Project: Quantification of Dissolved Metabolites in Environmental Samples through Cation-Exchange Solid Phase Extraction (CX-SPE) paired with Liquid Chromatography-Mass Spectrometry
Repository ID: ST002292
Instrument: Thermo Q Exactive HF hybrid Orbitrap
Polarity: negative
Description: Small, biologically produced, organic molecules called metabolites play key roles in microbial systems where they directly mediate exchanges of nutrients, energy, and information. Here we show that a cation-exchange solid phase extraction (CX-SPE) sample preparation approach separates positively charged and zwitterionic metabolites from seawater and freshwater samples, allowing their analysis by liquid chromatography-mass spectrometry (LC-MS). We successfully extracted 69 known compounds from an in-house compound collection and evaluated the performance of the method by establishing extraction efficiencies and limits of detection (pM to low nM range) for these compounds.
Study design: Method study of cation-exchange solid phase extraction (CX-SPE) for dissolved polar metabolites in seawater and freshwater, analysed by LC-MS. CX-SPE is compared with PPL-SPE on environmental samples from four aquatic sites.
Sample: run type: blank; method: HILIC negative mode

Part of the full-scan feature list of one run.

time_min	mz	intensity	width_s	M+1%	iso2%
21.10	125.899	5.5e4	37	-	-
21.10	99.008	3.4e4	28	-	-
21.12	165.041	8.9e4	59	-	-
21.12	96.984	8.8e4	166	-	-
21.12	141.066	8.1e4	31	-	-
21.13	124.039	4.1e4	31	-	-
21.15	90.970	2.0e5	271	-	-
21.15	117.020	1.5e5	6	-	-
21.15	211.912	5.7e4	20	-	-
21.15	119.043	5.5e4	44	-	-
21.15	212.236	4.8e4	8	-	-
21.15	370.864	3.4e4	8	-	-
21.16	139.050	2.2e5	103	-	-
21.16	138.030	2.1e5	90	-	-
21.16	108.056	1.7e5	110	-	-
21.16	112.039	1.3e5	81	-	-
21.16	110.024	1.2e5	104	-	-
21.16	151.062	1.2e5	83	-	-
21.16	143.035	1.0e5	24	-	-
21.16	168.041	9.3e4	59	-	-
21.16	211.074	9.0e4	29	-	-
21.16	149.054	8.8e4	92	-	-
21.16	244.084	7.4e4	30	-	-
21.16	227.069	5.2e4	10	-	-
21.16	440.861	3.8e4	45	-	-
21.16	154.025	3.7e4	34	-	-
21.18	132.867	7.2e4	43	-	-
21.18	186.042	3.4e4	18	-	-
21.20	212.018	6.6e4	21	-	-
21.20	155.946	3.5e4	18	-	-
21.21	61.027	5.9e4	18	-	-
21.23	175.026	4.0e4	33	-	-
21.25	61.116	1.6e5	14	-	-
21.25	310.878	5.9e4	62	-	-
21.25	84.990	3.8e4	43	-	-
21.25	82.960	3.4e4	13	-	-
21.26	198.078	2.3e5	187	-	-
21.26	121.029	1.2e5	56	-	-
21.26	126.019	5.9e4	48	-	-
21.26	69.016	5.2e4	58	-	-
21.28	94.029	2.0e5	94	-	-
21.28	98.035	1.6e5	54	-	-
21.28	165.077	1.4e5	102	-	-
21.28	191.094	1.4e5	94	-	-
21.28	135.067	1.2e5	102	-	-
21.28	176.057	8.6e4	19	-	-
21.28	135.038	6.8e4	91	-	-
21.28	131.043	5.7e4	61	-	-
21.28	176.065	5.7e4	93	-	-
21.28	217.084	5.1e4	35	-	-
21.28	125.054	4.6e4	37	-	-
21.28	254.105	4.5e4	20	-	-
21.28	204.053	4.4e4	21	-	-
21.28	120.032	3.9e4	50	-	-
21.29	96.056	2.0e5	117	-	-
21.29	96.044	6.0e4	40	-	-
21.29	76.990	5.4e4	49	-	-
21.29	197.083	5.1e4	30	-	-
21.29	153.066	4.8e4	93	-	-
21.29	209.068	4.7e4	17	-	-
21.29	142.061	4.7e4	29	-	-
21.29	88.987	4.3e4	73	-	-
21.29	276.902	4.3e4	14	-	-
21.29	163.070	4.2e4	16	-	-
21.29	176.941	3.3e4	6	-	-
21.31	246.930	1.0e5	33	-	-
21.31	147.019	8.9e4	126	-	-
21.34	268.925	7.9e4	123	-	-
21.34	61.027	6.6e4	11	-	-
21.34	146.965	4.7e4	18	-	-
21.34	108.027	4.1e4	11	-	-
21.36	115.039	1.0e5	257	-	-
21.36	207.088	8.2e4	57	-	-
21.36	151.070	6.2e4	92	-	-
21.36	192.089	4.8e4	75	-	-
21.36	194.057	4.7e4	19	-	-
21.36	149.071	4.6e4	56	-	-
21.36	260.116	4.1e4	14	-	-
21.36	195.067	4.0e4	6	-	-
21.36	165.030	4.0e4	11	-	-
21.38	173.083	2.0e5	144	-	-
21.38	127.050	2.0e5	91	-	-
21.38	193.073	1.9e5	87	-	-
21.38	205.073	1.8e5	42	-	-
21.38	151.051	1.5e5	92	-	-
21.38	164.082	1.3e5	102	-	-
21.38	119.060	1.3e5	59	-	-
21.38	160.062	1.3e5	60	-	-
21.38	156.056	1.3e5	94	-	-
21.38	84.008	1.2e5	63	-	-
21.38	176.082	1.1e5	23	-	-
21.38	101.023	1.1e5	218	-	-
21.38	177.041	1.0e5	91	-	-
21.38	199.062	1.0e5	42	-	-
21.38	190.062	8.9e4	7	-	-
21.38	158.072	8.8e4	18	-	-
21.38	220.084	7.3e4	91	-	-
21.38	153.030	7.2e4	103	-	-
21.38	156.041	6.9e4	75	-	-
21.38	108.032	5.7e4	89	-	-
21.38	83.032	4.9e4	30	-	-
21.38	312.902	4.9e4	26	-	-
21.38	103.029	4.6e4	17	-	-
21.38	282.111	3.7e4	14	-	-
21.38	238.109	3.7e4	30	-	-
21.38	416.843	3.6e4	8	-	-
21.38	257.080	3.5e4	13	-	-
21.38	157.086	3.4e4	13	-	-
21.39	135.055	2.0e5	110	-	-
21.39	123.019	1.9e5	91	-	-
21.39	158.035	1.4e5	62	-	-
21.39	117.020	1.4e5	14	-	-
21.39	176.046	1.2e5	59	-	-
21.39	154.061	1.2e5	59	-	-
21.39	169.051	1.1e5	41	-	-
21.39	135.019	1.1e5	55	-	-
21.39	196.062	1.1e5	89	-	-
21.39	149.035	1.0e5	34	-	-
21.39	203.057	1.0e5	8	-	-
21.39	162.030	1.0e5	20	-	-
21.39	180.077	1.0e5	87	-	-
21.39	174.078	9.8e4	114	-	-
21.39	94.040	9.5e4	13	-	-
21.39	117.045	9.2e4	12	-	-
21.39	255.100	8.8e4	16	-	-
21.39	115.050	8.5e4	62	-	-
21.39	229.084	8.5e4	35	-	-
21.39	141.030	8.4e4	88	-	-
21.39	230.068	6.8e4	31	-	-
21.39	182.057	6.3e4	13	-	-
21.39	189.041	6.1e4	41	-	-
21.39	223.074	5.8e4	11	-	-
21.39	92.013	5.6e4	19	-	-
21.39	188.094	5.5e4	68	-	-
21.39	231.089	5.0e4	39	-	-
21.39	131.061	4.8e4	30	-	-
21.39	221.104	4.7e4	10	-	-
21.39	129.045	4.1e4	51	-	-
21.39	235.084	4.1e4	26	-	-
21.39	115.003	3.8e4	12	-	-
21.39	181.052	3.8e4	11	-	-
21.39	222.078	3.4e4	7	-	-
21.41	174.067	1.9e5	60	-	-
21.41	184.062	1.8e5	93	-	-
21.41	188.057	1.6e5	93	-	-
21.41	179.057	1.5e5	94	-	-
21.41	147.031	1.4e5	42	-	-
21.41	185.083	1.4e5	91	-	-
21.41	142.040	1.3e5	28	-	-
21.41	226.073	1.0e5	12	-	-
21.41	114.935	6.8e4	19	-	-
21.41	246.100	6.1e4	18	-	-
21.41	215.057	6.1e4	41	-	-
21.41	234.100	5.7e4	66	-	-
21.41	204.053	5.3e4	7	-	-
21.41	227.105	5.0e4	93	-	-
21.41	134.054	4.8e4	93	-	-
21.41	188.046	4.8e4	25	-	-
21.41	285.111	4.8e4	26	-	-
21.41	273.111	4.5e4	27	-	-
21.41	242.069	4.3e4	10	-	-
21.41	206.057	3.6e4	5	-	-
21.41	216.053	3.4e4	20	-	-
21.42	244.906	5.8e4	91	-	-
21.42	286.923	4.2e4	30	-	-
21.42	61.005	3.5e4	7	-	-
21.42	239.140	3.4e4	13	-	-
21.44	180.958	1.1e5	175	-	-
21.44	330.871	5.0e4	13	-	-
21.44	352.895	3.6e4	22	-	-
21.46	227.069	3.9e4	9	-	-
21.46	207.052	3.8e4	10	-	-
21.46	107.060	3.4e4	13	-	-
21.47	64.006	4.0e4	6	-	-
21.47	440.861	3.9e4	6	-	-
21.49	121.029	1.0e5	14	-	-
21.49	119.048	5.0e4	58	-	-
21.49	96.987	4.4e4	97	-	-
21.49	133.014	3.6e4	17	-	-
21.51	191.057	2.1e5	93	-	-
21.51	117.020	1.1e5	7	-	-
21.51	172.051	1.0e5	42	-	-
21.51	242.105	9.8e4	19	-	-
21.51	108.044	7.0e4	22	-	-
21.51	61.027	6.4e4	8	-	-
21.51	158.055	6.2e4	54	-	-
21.51	157.011	5.8e4	4	-	-
21.51	190.081	5.4e4	20	-	-
21.51	231.100	5.2e4	28	-	-
21.51	176.065	4.7e4	4	-	-
21.51	188.065	4.4e4	20	-	-
21.51	174.042	3.8e4	5	-	-
